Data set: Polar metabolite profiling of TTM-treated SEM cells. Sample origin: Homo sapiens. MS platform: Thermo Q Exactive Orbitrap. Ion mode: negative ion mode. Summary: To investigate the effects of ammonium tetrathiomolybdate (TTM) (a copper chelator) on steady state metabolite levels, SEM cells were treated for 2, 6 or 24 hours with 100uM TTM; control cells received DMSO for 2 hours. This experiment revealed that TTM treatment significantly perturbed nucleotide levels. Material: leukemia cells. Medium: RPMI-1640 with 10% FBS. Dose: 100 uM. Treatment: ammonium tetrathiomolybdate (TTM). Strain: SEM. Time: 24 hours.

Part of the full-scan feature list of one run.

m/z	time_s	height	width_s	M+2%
316.981	884	2.9e5	7	-
239.003	885	3.8e5	7	-
288.949	886	1.1e6	8	-
210.972	886	7.9e5	8	-
287.953	886	2.9e5	8	-
252.014	886	2.5e5	33	-
225.999	891	1.7e6	18	-
209.009	891	1.6e6	21	-
252.998	891	1.1e6	42	-
325.020	891	6.1e5	33	-
228.999	892	1.1e6	15	-
405.031	892	2.2e5	37	-
313.021	894	9.8e5	5	-
228.015	894	5.7e5	17	-
249.025	894	5.3e5	15	-
257.981	894	5.0e5	8	-
155.035	894	3.2e5	39	-
351.037	894	2.9e5	7	-
155.000	894	2.8e5	29	-
366.927	894	2.3e5	11	-
256.993	897	2.4e5	73	-
340.930	897	2.2e5	18	-
259.009	898	3.5e6	14	-
187.024	898	9.8e5	15	-
182.046	898	6.8e5	208	-
221.009	898	2.7e5	20	-
335.025	906	1.4e6	17	-
256.009	906	3.6e5	21	-
241.994	906	3.0e5	18	-
258.920	907	5.3e5	288	-
298.913	909	2.4e5	197	-
276.931	909	2.1e5	158	-
198.954	915	5.0e5	358	-
231.014	915	3.6e5	24	-
275.004	916	2.2e6	14	-
312.036	919	2.8e5	24	-
276.007	919	2.2e5	14	-
410.960	921	3.2e6	24	9
213.981	922	2.0e6	25	-
229.994	923	2.3e5	13	-
209.976	929	2.1e5	12	-
279.052	935	2.0e6	12	-
287.004	935	1.5e6	19	-
210.972	935	8.8e5	5	-
309.063	935	8.3e5	8	-
249.042	935	6.9e5	10	-
257.981	935	6.2e5	8	-
217.035	935	4.3e5	5	-
194.993	935	3.6e5	44	-
351.037	935	2.9e5	8	-
155.000	935	2.7e5	32	-
444.947	936	3.6e5	26	-
171.030	936	3.3e5	20	-
210.988	944	3.1e5	27	-
313.020	946	1.0e6	19	-
396.969	946	2.5e5	7	-
242.978	947	8.0e5	15	-
217.035	947	2.8e5	8	-
96.009	947	2.1e5	396	-
106.041	954	4.1e5	7	-
357.010	956	2.4e5	34	-
214.983	959	2.4e6	15	-
407.901	959	2.1e5	77	-
313.930	960	9.3e5	103	-
244.993	961	2.5e5	14	-
255.014	962	6.3e5	29	-
309.063	965	2.1e6	6	-
288.949	965	1.8e6	6	-
210.972	965	1.2e6	6	-
389.036	965	8.6e5	18	-
257.981	965	7.7e5	7	-
217.035	965	7.7e5	6	-
239.003	965	6.9e5	7	-
316.981	965	6.6e5	6	-
293.051	965	5.9e5	5	-
334.991	965	5.7e5	6	-
287.953	965	4.2e5	7	-
387.020	965	3.4e5	32	-
201.004	965	3.4e5	6	-
166.044	965	3.1e5	6	-
262.953	965	2.9e5	10	-
308.995	965	2.9e5	8	-
209.976	965	2.8e5	8	-
270.939	965	2.7e5	6	-
238.007	965	2.6e5	6	-
366.927	965	2.5e5	8	-
340.930	965	2.3e5	7	-
247.045	965	2.2e5	6	-
346.991	965	2.2e5	6	-
315.984	965	2.2e5	6	-
187.025	965	2.1e5	13	-
170.993	965	2.0e5	21	-
280.993	966	2.4e5	33	-
310.902	971	3.2e5	94	-
396.969	972	2.8e5	10	-
359.025	973	8.0e5	20	-
305.015	973	2.6e5	17	-
406.902	974	1.0e6	100	-
235.953	975	1.0e6	144	-
268.993	975	8.2e5	27	-
208.934	975	3.7e5	97	-
170.997	975	3.5e5	92	-
336.898	976	3.2e5	150	-
364.991	980	2.5e6	6	-
313.022	980	1.4e6	5	-
257.981	980	6.4e5	8	-
217.035	980	3.5e5	6	-
231.974	981	3.2e5	20	-
240.998	982	8.1e5	17	-
268.009	994	9.2e5	21	-
105.019	997	2.5e6	20	-
210.972	997	8.4e5	7	-
257.981	997	4.7e5	7	-
217.035	997	4.0e5	12	-
366.986	997	3.5e5	7	-
270.938	997	2.4e5	12	-
106.041	998	6.6e5	5	-
109.040	998	3.3e5	6	-
279.052	1004	1.6e6	7	-
256.236	1004	3.3e5	5	-
293.051	1004	3.1e5	12	-
292.891	1008	3.2e5	57	-
194.939	1009	3.0e5	195	-
106.041	1010	2.6e5	8	-
155.947	1010	2.2e5	108	-
253.994	1011	2.4e5	18	-
278.056	1013	5.3e5	12	-
366.927	1015	2.1e5	22	-
324.057	1015	2.1e5	25	-
105.019	1019	2.5e6	8	-
308.067	1021	2.5e5	10	-
279.052	1024	2.7e6	5	-
309.063	1024	1.1e6	5	-
394.943	1024	2.5e5	19	-
165.019	1025	8.4e5	346	-
309.063	1029	3.4e6	5	-
88.988	1029	3.1e6	7	-
105.019	1029	2.9e6	22	-
278.056	1029	2.0e6	5	-
257.981	1029	1.4e6	5	-
210.972	1029	1.4e6	6	-
288.949	1029	1.4e6	10	-
217.035	1029	1.2e6	5	-
249.042	1029	1.2e6	5	-
330.040	1029	1.0e6	5	-
133.014	1029	9.8e5	10	-
308.067	1029	9.2e5	5	-
293.051	1029	9.1e5	5	-
307.989	1029	8.4e5	42	11
502.022	1029	7.9e5	6	-
259.984	1029	6.4e5	43	-
392.985	1029	6.3e5	5	-
239.003	1029	5.7e5	5	-
308.981	1029	5.3e5	47	-
233.010	1029	5.3e5	5	-
271.056	1029	5.1e5	6	-
316.980	1029	5.1e5	6	-
152.988	1029	4.7e5	10	-
276.987	1029	4.6e5	5	-
321.001	1029	4.5e5	24	-
335.016	1029	4.4e5	5	-
247.045	1029	3.9e5	5	-
334.991	1029	3.9e5	10	-
201.051	1029	3.7e5	5	-
221.030	1029	3.6e5	5	-
287.953	1029	3.3e5	23	-
201.004	1029	3.2e5	5	-
209.976	1029	3.1e5	14	-
270.938	1029	3.0e5	10	-
273.999	1029	2.8e5	5	-
275.040	1029	2.7e5	5	-
187.025	1029	2.6e5	6	-
416.946	1029	2.6e5	35	-
201.040	1029	2.5e5	6	-
175.024	1029	2.5e5	10	-
248.045	1029	2.5e5	10	-
260.992	1029	2.5e5	8	-
231.050	1029	2.3e5	5	-
138.985	1029	2.2e5	6	-
317.895	1029	2.1e5	6	-
294.179	1030	2.8e5	308	-
386.972	1030	2.3e5	25	-
350.975	1037	1.1e6	71	-
237.124	1037	7.6e5	344	-
165.092	1037	2.5e5	308	-
303.974	1037	2.5e5	44	-
279.052	1039	2.2e6	7	-
293.175	1039	1.4e6	342	-
239.140	1039	3.5e5	307	-
281.150	1039	3.2e5	269	-
288.949	1041	1.0e6	13	-
210.972	1041	6.6e5	13	-
217.035	1041	6.0e5	8	-
257.981	1041	5.6e5	11	-
293.051	1041	3.8e5	11	-
250.947	1041	3.4e5	197	-
308.995	1041	2.3e5	12	-
335.016	1041	2.3e5	7	-
270.938	1041	2.3e5	11	-
334.991	1041	2.2e5	11	-
